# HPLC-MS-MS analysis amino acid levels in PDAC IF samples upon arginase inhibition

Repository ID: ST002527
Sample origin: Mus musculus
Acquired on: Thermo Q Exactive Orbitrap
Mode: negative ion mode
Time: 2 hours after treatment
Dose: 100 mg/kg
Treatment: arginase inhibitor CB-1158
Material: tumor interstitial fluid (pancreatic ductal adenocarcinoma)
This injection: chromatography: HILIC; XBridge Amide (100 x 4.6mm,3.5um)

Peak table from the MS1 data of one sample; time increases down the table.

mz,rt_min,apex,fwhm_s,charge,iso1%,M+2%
244.0137,8.75,7.9e4,9,-,-,-
119.0666,8.75,5.1e4,13,-,-,-
137.0276,8.75,4.6e4,10,-,-,-
119.0728,8.75,4.4e4,46,-,-,-
325.0420,8.75,4.3e4,14,-,-,-
157.1234,8.75,4.2e4,36,-,-,-
402.1653,8.77,5.8e5,10,1,11,-
147.0432,8.77,5.4e5,12,-,-,-
132.9719,8.77,5.0e5,13,-,-,-
133.0549,8.77,4.7e5,7,-,-,-
134.0492,8.77,4.4e5,9,-,-,-
133.0313,8.77,4.3e5,10,-,-,-
133.0718,8.77,4.3e5,14,-,-,-
133.1754,8.77,2.4e5,10,-,-,-
308.9921,8.77,2.1e5,7,-,-,-
107.0665,8.77,2.0e5,9,-,-,-
88.9942,8.77,1.6e5,16,-,-,-
337.0691,8.77,1.4e5,10,-,-,-
314.0972,8.77,1.2e5,9,-,-,-
75.0219,8.77,9.8e4,16,-,-,-
321.0955,8.77,7.9e4,6,-,-,-
129.0325,8.77,5.1e4,17,-,-,-
114.9704,8.77,3.1e4,10,-,-,-
331.0552,8.80,9.1e5,9,1,9,-
132.9583,8.80,5.7e5,12,-,-,-
193.0354,8.80,4.7e5,12,-,-,-
151.0563,8.80,4.6e5,12,-,-,-
471.1519,8.80,1.1e5,9,-,-,-
253.2175,8.80,1.0e5,63,-,-,-
236.9880,8.80,9.2e4,10,-,-,-
266.0047,8.80,9.1e4,10,-,-,-
353.0375,8.80,8.7e4,7,-,-,-
389.1334,8.80,8.3e4,6,-,-,-
222.0983,8.80,6.8e4,32,-,-,-
159.0106,8.80,5.6e4,9,-,-,-
390.2947,8.80,3.4e4,33,-,-,-
146.0404,8.82,8.4e5,10,-,-,-
133.0211,8.82,6.8e5,13,-,-,-
330.0712,8.82,5.7e5,7,-,-,-
184.0018,8.82,5.7e5,12,-,-,-
72.9932,8.82,5.5e5,14,-,-,-
145.0556,8.82,4.0e5,7,-,-,-
116.0071,8.82,4.0e5,16,-,-,-
279.2330,8.82,2.5e5,99,1,25,-
146.0949,8.82,2.5e5,13,-,-,-
133.0240,8.82,2.3e5,13,-,-,-
117.0750,8.82,2.1e5,52,-,-,-
399.0582,8.82,1.9e5,7,-,-,-
369.0113,8.82,1.7e5,9,-,-,-
219.9786,8.82,1.3e5,12,-,-,-
144.9978,8.82,1.2e5,13,-,-,-
361.1021,8.82,1.2e5,7,-,-,-
128.0396,8.82,1.2e5,13,-,-,-
301.0655,8.82,9.7e4,4,-,-,-
113.0551,8.82,9.6e4,43,-,-,-
105.0458,8.82,8.8e4,10,-,-,-
217.0832,8.82,8.2e4,7,-,-,-
279.0353,8.82,6.7e4,19,-,-,-
132.3027,8.82,6.6e4,12,-,-,-
133.7314,8.82,6.5e4,12,-,-,-
97.0406,8.82,5.9e4,16,-,-,-
244.0229,8.85,6.5e5,12,-,-,-
133.0567,8.85,4.8e5,7,-,-,-
317.0395,8.85,3.1e5,7,-,-,-
227.0649,8.85,2.5e5,14,-,-,-
145.0697,8.85,1.9e5,10,-,-,-
291.1313,8.85,1.9e5,9,-,-,-
368.0273,8.85,1.7e5,7,-,-,-
145.1103,8.85,1.3e5,13,-,-,-
145.1273,8.85,1.2e5,9,-,-,-
84.0459,8.85,1.1e5,13,-,-,-
82.0302,8.85,1.1e5,37,-,-,-
181.0386,8.85,9.6e4,7,-,-,-
110.9853,8.85,7.6e4,15,-,-,-
126.0562,8.85,5.6e4,36,-,-,-
74.0079,8.85,5.3e4,6,-,-,-
215.0460,8.85,4.8e4,9,-,-,-
127.0403,8.85,4.8e4,37,-,-,-
128.0186,8.85,4.4e4,13,-,-,-
130.0419,8.85,3.3e4,7,-,-,-
329.0873,8.87,2.6e5,10,-,-,-
281.9788,8.87,2.6e5,12,-,-,-
92.0346,8.87,1.7e5,20,-,-,-
136.0374,8.87,1.6e5,10,-,-,-
354.9956,8.87,6.8e4,7,-,-,-
429.1055,8.87,6.8e4,6,-,-,-
124.0074,8.90,8.3e5,6,-,-,-
125.0357,8.90,5.0e5,13,-,-,-
146.0588,8.90,3.5e5,13,-,-,-
316.0556,8.90,2.6e5,9,-,-,-
325.1746,8.90,2.1e5,6,-,-,-
218.9944,8.90,1.7e5,10,-,-,-
385.0426,8.90,1.3e5,9,-,-,-
133.0275,8.90,1.1e5,23,-,-,-
135.9709,8.90,7.4e4,13,-,-,-
467.0615,8.90,6.0e4,6,-,-,-
220.9916,8.90,5.9e4,9,-,-,-
101.0720,8.90,5.2e4,9,-,-,-
136.0436,8.90,4.8e4,10,-,-,-
283.9771,8.90,4.3e4,6,-,-,-
155.0657,8.92,5.8e5,9,-,-,-
172.0019,8.92,4.0e5,22,1,19,-
114.0197,8.92,2.8e5,13,-,-,-
162.0764,8.92,2.1e5,7,-,-,-
283.0968,8.92,1.8e5,6,-,-,-
89.0478,8.92,1.8e5,27,-,-,-
107.0391,8.92,1.7e5,12,-,-,-
303.0238,8.92,1.5e5,9,-,-,-
398.0745,8.92,1.4e5,7,-,-,-
354.0117,8.92,1.2e5,7,-,-,-
132.0715,8.92,9.3e4,10,-,-,-
89.0362,8.92,9.2e4,23,-,-,-
308.0342,8.92,8.0e4,7,-,-,-
190.0359,8.92,8.0e4,6,-,-,-
140.0119,8.92,7.9e4,10,-,-,-
78.9586,8.92,7.5e4,9,-,-,-
340.9801,8.92,6.4e4,9,-,-,-
214.1347,8.92,4.1e4,6,-,-,-
230.0072,8.94,5.5e5,12,-,-,-
288.0604,8.94,3.0e5,6,-,-,-
113.0357,8.94,2.8e5,13,-,-,-
341.0164,8.94,2.6e5,12,-,-,-
198.0175,8.94,2.4e5,9,-,-,-
292.0675,8.94,2.3e5,6,-,-,-
363.1306,8.94,1.7e5,7,-,-,-
233.0300,8.94,1.3e5,10,-,-,-
258.0382,8.94,1.2e5,12,-,-,-
438.9933,8.94,1.1e5,10,-,-,-
235.0180,8.94,1.1e5,9,-,-,-
155.0595,8.94,9.3e4,7,-,-,-
253.9474,8.94,7.9e4,9,-,-,-
95.0251,8.94,7.8e4,39,-,-,-
148.0616,8.94,7.6e4,14,-,-,-
251.9894,8.94,7.2e4,9,-,-,-
273.0496,8.94,7.1e4,7,-,-,-
131.9744,8.94,7.1e4,10,-,-,-
275.0289,8.94,6.6e4,6,-,-,-
274.1773,8.94,6.4e4,9,-,-,-
205.9629,8.94,5.4e4,9,-,-,-
233.1544,8.94,3.6e4,17,-,-,-
312.0259,8.97,9.3e5,10,1,8,6
346.0563,8.97,7.3e5,16,1,8,-
156.9828,8.97,6.0e5,19,-,-,-
268.1474,8.97,5.2e5,9,1,13,-
154.0577,8.97,3.2e5,24,-,-,-
365.9408,8.97,3.1e5,9,-,-,-
251.0408,8.97,2.1e5,7,-,-,-
410.0036,8.97,2.1e5,9,-,-,-
272.9735,8.97,2.0e5,10,-,-,-
221.0307,8.97,1.6e5,7,-,-,-
247.0339,8.97,1.5e5,7,-,-,-
267.1512,8.97,1.3e5,6,-,-,-
350.0990,8.97,1.3e5,10,-,-,-
326.1110,8.97,1.3e5,10,-,-,-
388.0550,8.97,1.3e5,7,-,-,-
169.9859,8.97,1.1e5,10,-,-,-
216.0279,8.97,1.1e5,9,-,-,-
255.0479,8.97,9.1e4,6,-,-,-
120.0167,8.97,8.4e4,9,-,-,-
295.9945,8.97,8.3e4,10,-,-,-
432.1175,8.97,7.4e4,7,-,-,-
136.0938,8.97,7.2e4,9,-,-,-
181.9748,8.97,7.1e4,9,-,-,-
175.0057,8.97,6.0e4,14,-,-,-
215.0148,8.97,5.9e4,6,-,-,-
243.9188,8.97,5.5e4,7,-,-,-
123.0200,8.97,5.4e4,19,-,-,-
255.0349,8.97,5.2e4,10,-,-,-
218.1398,8.97,4.8e4,10,-,-,-
91.0506,8.97,4.7e4,17,-,-,-
197.0489,8.97,4.2e4,6,-,-,-
307.0931,8.97,4.1e4,11,-,-,-
136.0406,8.97,4.0e4,14,-,-,-
132.0430,8.97,3.8e4,10,-,-,-
131.0827,8.99,7.4e5,13,-,-,-
229.0232,8.99,6.4e5,11,1,10,8
89.0276,8.99,3.1e5,16,-,-,-
135.0961,8.99,3.1e5,14,-,-,-
322.1039,8.99,1.5e5,7,-,-,-
444.0332,8.99,1.4e5,16,-,-,-
253.0376,8.99,1.4e5,13,-,-,-
397.1740,8.99,1.2e5,10,-,-,-
463.9180,8.99,1.1e5,7,-,-,-
359.2180,8.99,1.0e5,10,-,-,-
137.0968,8.99,7.2e4,14,-,-,-
192.0039,8.99,6.7e4,6,-,-,-
367.9388,8.99,6.1e4,7,-,-,-
349.1148,8.99,5.3e4,9,-,-,-
205.0163,8.99,5.2e4,9,-,-,-
370.9510,8.99,5.0e4,11,-,-,-
138.1038,8.99,4.8e4,10,-,-,-
278.0787,8.99,4.4e4,9,-,-,-
263.0484,8.99,4.2e4,6,-,-,-
350.0167,8.99,3.4e4,10,-,-,-
178.1020,9.02,6.9e5,13,-,-,-
261.0504,9.02,5.3e5,13,-,-,-
157.0426,9.02,2.8e5,16,-,-,-
180.1026,9.02,2.6e5,11,-,-,-
263.0665,9.02,1.6e5,10,-,-,-
276.0788,9.02,1.5e5,10,-,-,-
299.9894,9.02,1.3e5,10,-,-,-
303.9965,9.02,1.2e5,10,-,-,-
327.0006,9.02,1.1e5,10,-,-,-
208.0176,9.02,1.1e5,10,-,-,-
401.9745,9.02,8.6e4,10,-,-,-
268.9472,9.02,8.5e4,14,-,-,-
424.9779,9.02,7.6e4,10,-,-,-
215.0821,9.02,6.6e4,12,-,-,-
187.9967,9.02,6.3e4,7,-,-,-
351.0151,9.02,5.4e4,9,-,-,-
495.1512,9.02,5.4e4,9,-,-,-
420.0813,9.02,4.9e4,7,-,-,-
424.0885,9.02,4.4e4,6,-,-,-
119.0253,9.02,3.2e4,11,-,-,-
134.0474,9.04,3.5e5,29,-,-,-
252.0393,9.04,3.1e5,14,-,-,-
272.0655,9.04,2.8e5,11,-,-,-
397.9672,9.04,1.3e5,10,-,-,-
370.0433,9.04,1.2e5,10,-,-,-
168.0782,9.04,1.2e5,14,-,-,-
361.0442,9.04,7.4e4,10,-,-,-
157.0015,9.06,2.5e5,17,-,-,-
156.9739,9.06,9.5e4,13,-,-,-
201.0171,9.06,9.1e4,16,-,-,-
118.9308,9.06,8.4e4,13,-,-,-
89.0303,9.06,6.7e4,14,-,-,-
130.0807,9.06,5.1e4,16,-,-,-
495.9438,9.06,4.7e4,9,-,-,-
473.0367,9.09,4.6e5,11,1,10,27
97.9769,9.09,1.2e5,14,-,-,-
128.9596,9.09,1.1e5,14,-,-,-
172.9859,9.09,9.5e4,16,-,-,-
314.9802,9.09,9.5e4,16,-,-,-
156.0786,9.09,6.7e4,6,-,-,-
162.0490,9.09,6.1e4,10,-,-,-
412.9580,9.09,4.9e4,16,-,-,-
377.0863,9.09,4.7e4,11,-,-,-
468.0195,9.09,4.3e4,9,-,-,-
459.0213,9.09,3.8e4,7,-,-,-
121.0393,9.09,3.0e4,9,-,-,-
338.9298,9.11,6.7e5,11,1,8,18
157.1978,9.11,2.6e5,11,-,-,-
186.0174,9.11,2.5e5,19,-,-,-
328.9009,9.11,2.1e5,13,-,-,-
310.9345,9.11,1.8e5,13,-,-,-
156.7830,9.11,1.3e5,17,-,-,-
139.9759,9.11,1.3e5,14,-,-,-
408.9120,9.11,1.3e5,10,-,-,-
356.9413,9.11,1.3e5,13,-,-,-
426.8780,9.11,1.2e5,10,-,-,-
330.8982,9.11,1.1e5,11,-,-,-
230.9235,9.11,1.1e5,14,-,-,-
454.9185,9.11,1.0e5,10,-,-,-
284.9787,9.11,1.0e5,13,-,-,-
499.1071,9.11,1.0e5,11,-,-,-
404.9169,9.11,8.3e4,9,-,-,-
438.9051,9.11,7.9e4,10,-,-,-
428.8759,9.11,7.6e4,10,-,-,-
281.0877,9.11,7.3e4,10,-,-,-
359.0278,9.11,6.9e4,14,-,-,-
157.9115,9.11,6.8e4,6,-,-,-
382.9560,9.11,6.5e4,10,-,-,-
226.0125,9.11,5.7e4,10,-,-,-
387.1147,9.11,5.3e4,14,-,-,-
258.9639,9.11,5.0e4,10,-,-,-
99.0087,9.11,4.0e4,7,-,-,-
134.9436,9.13,5.2e5,14,-,-,-
240.9522,9.13,3.8e5,14,-,-,-
268.9834,9.13,2.6e5,11,-,-,-
143.9706,9.13,1.1e5,14,-,-,-
238.8920,9.13,1.0e5,10,-,-,-
439.0864,9.13,9.6e4,9,-,-,-
330.8799,9.13,5.0e4,7,-,-,-
168.9910,9.16,4.8e5,16,-,-,-
156.9180,9.16,4.1e5,11,-,-,-
436.9071,9.16,2.5e5,11,-,-,-
157.0147,9.16,2.2e5,14,-,-,-
266.9678,9.16,1.2e5,11,-,-,-
228.0643,9.16,1.1e5,14,-,-,-
105.0457,9.16,9.1e4,17,-,-,-
401.1307,9.18,9.1e5,16,1,21,-
261.1082,9.18,5.1e5,10,-,-,-
140.9710,9.18,4.8e5,4,-,-,-
156.9384,9.18,4.6e5,16,-,-,-
156.9197,9.18,4.1e5,13,-,-,-
157.0645,9.18,3.6e5,16,-,-,-
221.0668,9.18,3.5e5,20,-,-,-
420.9328,9.18,2.8e5,9,-,-,-
359.0857,9.18,2.8e5,7,-,-,-
96.9695,9.18,2.6e5,14,-,-,-
312.9267,9.18,1.9e5,10,-,-,-
190.0457,9.18,1.8e5,11,-,-,-
457.0631,9.18,1.3e5,9,-,-,-
392.9376,9.18,1.1e5,6,-,-,-
118.0543,9.18,7.0e4,11,-,-,-
396.9838,9.18,5.9e4,11,-,-,-
94.9250,9.18,5.8e4,9,-,-,-
276.8479,9.18,5.8e4,10,-,-,-
422.9307,9.18,5.6e4,9,-,-,-
213.0493,9.18,5.1e4,7,-,-,-
322.9557,9.21,6.4e5,10,-,-,-
224.9783,9.21,6.0e5,13,-,-,-
157.0125,9.21,2.7e5,17,-,-,-
186.0383,9.21,2.1e5,13,-,-,-
376.9642,9.21,1.5e5,6,-,-,-
82.0031,9.21,1.5e5,9,-,-,-
324.9540,9.21,1.2e5,10,-,-,-
294.9607,9.21,1.2e5,10,-,-,-
410.9042,9.21,1.0e5,7,-,-,-
423.1125,9.21,8.7e4,9,-,-,-
314.9244,9.21,8.5e4,9,-,-,-
350.9871,9.21,7.3e4,6,-,-,-
269.2122,9.21,6.9e4,10,-,-,-
388.9429,9.21,6.2e4,9,-,-,-
297.2436,9.21,5.2e4,20,-,-,-
144.0670,9.23,8.8e4,9,-,-,-
404.9587,9.26,4.5e5,10,-,-,-
483.1336,9.26,3.3e5,9,-,-,-
229.0120,9.26,3.0e5,19,-,-,-
278.9865,9.26,2.2e5,10,-,-,-
253.0095,9.26,2.2e5,14,-,-,-
236.0652,9.26,1.9e5,26,-,-,-
394.9301,9.26,1.8e5,9,-,-,-
351.0080,9.26,1.5e5,17,-,-,-
458.9665,9.26,1.2e5,6,-,-,-
214.9495,9.26,1.2e5,7,-,-,-
298.9498,9.26,8.4e4,10,-,-,-
196.0592,9.26,7.1e4,16,-,-,-
140.9965,9.28,8.7e5,6,-,-,-
486.9617,9.28,3.4e5,7,-,-,-
296.9528,9.28,3.0e5,14,-,-,-
360.9900,9.28,2.2e5,20,-,-,-
323.0289,9.28,2.1e5,14,-,-,-
250.9940,9.28,1.5e5,9,-,-,-
380.9533,9.28,1.4e5,14,-,-,-
269.0045,9.28,1.0e5,10,-,-,-
311.0152,9.28,1.0e5,23,-,-,-
476.9331,9.28,9.3e4,9,-,-,-
433.0110,9.28,8.6e4,15,-,-,-
80.2514,9.28,6.4e4,11,-,-,-
112.9857,9.30,2.2e5,10,-,-,-
141.8001,9.30,1.1e5,9,-,-,-
378.9563,9.33,2.5e5,24,-,-,-
185.0432,9.33,2.1e5,48,-,-,-
102.9567,9.33,7.8e4,37,-,-,-
209.9993,9.33,7.7e4,10,-,-,-
470.9881,9.35,5.5e5,15,1,13,-
253.0308,9.35,5.2e5,54,-,-,-
245.0766,9.35,2.7e5,24,-,-,-
256.2364,9.35,2.5e5,102,-,-,-
223.1089,9.35,1.7e5,14,-,-,-
442.9928,9.35,1.6e5,28,-,-,-
305.1644,9.35,1.5e5,28,-,-,-
183.0279,9.35,9.5e4,21,-,-,-
140.6106,9.35,8.2e4,20,-,-,-
96.9600,9.37,3.7e5,10,-,-,-
200.9728,9.37,1.8e5,41,-,-,-
129.0194,9.37,1.6e5,11,-,-,-
140.6681,9.37,1.4e5,40,-,-,-
304.9946,9.37,1.2e5,11,-,-,-
141.3680,9.37,1.1e5,15,-,-,-
356.9950,9.37,6.5e4,9,-,-,-
390.9830,9.37,5.9e4,15,-,-,-
156.0278,9.40,3.4e5,34,-,-,-
460.9590,9.40,2.4e5,18,-,-,-
198.0751,9.40,2.2e5,23,-,-,-
172.0312,9.40,2.1e5,40,-,-,-
282.9483,9.40,2.0e5,10,-,-,-
386.8180,9.40,7.8e4,9,-,-,-
128.0046,9.42,5.9e5,58,-,-,-
198.9755,9.42,5.3e5,55,-,-,-
200.9455,9.42,2.2e5,10,-,-,-
62.0213,9.42,7.9e4,72,-,-,-
141.0803,9.45,8.6e5,16,-,-,-
82.0034,9.45,3.8e5,21,-,-,-
472.0378,9.45,9.9e4,37,-,-,-
97.0263,9.45,9.6e4,21,-,-,-
99.0086,9.45,8.3e4,14,-,-,-
321.0807,9.47,4.9e5,11,-,-,-
335.0340,9.47,3.9e5,37,-,-,-
225.0616,9.47,3.0e5,13,-,-,-
417.0372,9.47,2.5e5,45,-,-,-
76.2577,9.47,2.3e5,50,-,-,-
333.0594,9.47,1.9e5,11,-,-,-
222.0621,9.47,1.7e5,10,-,-,-
308.0310,9.47,1.5e5,48,-,-,-
96.7585,9.47,1.4e5,43,-,-,-
117.9759,9.47,1.2e5,51,-,-,-
364.9520,9.47,1.1e5,8,-,-,-
403.0838,9.47,1.1e5,13,-,-,-
446.9542,9.47,8.7e4,8,-,-,-
362.9822,9.49,7.1e5,50,-,-,-
364.9791,9.49,2.8e5,40,-,-,-
215.0328,9.49,2.4e5,14,-,-,-
390.0344,9.49,1.6e5,34,-,-,-
126.9628,9.49,6.1e4,17,-,-,-
127.9965,9.51,4.8e5,58,-,-,-
444.9854,9.51,4.6e5,50,-,-,-
282.9758,9.51,3.2e5,44,-,-,-
212.0904,9.51,2.5e5,51,-,-,-
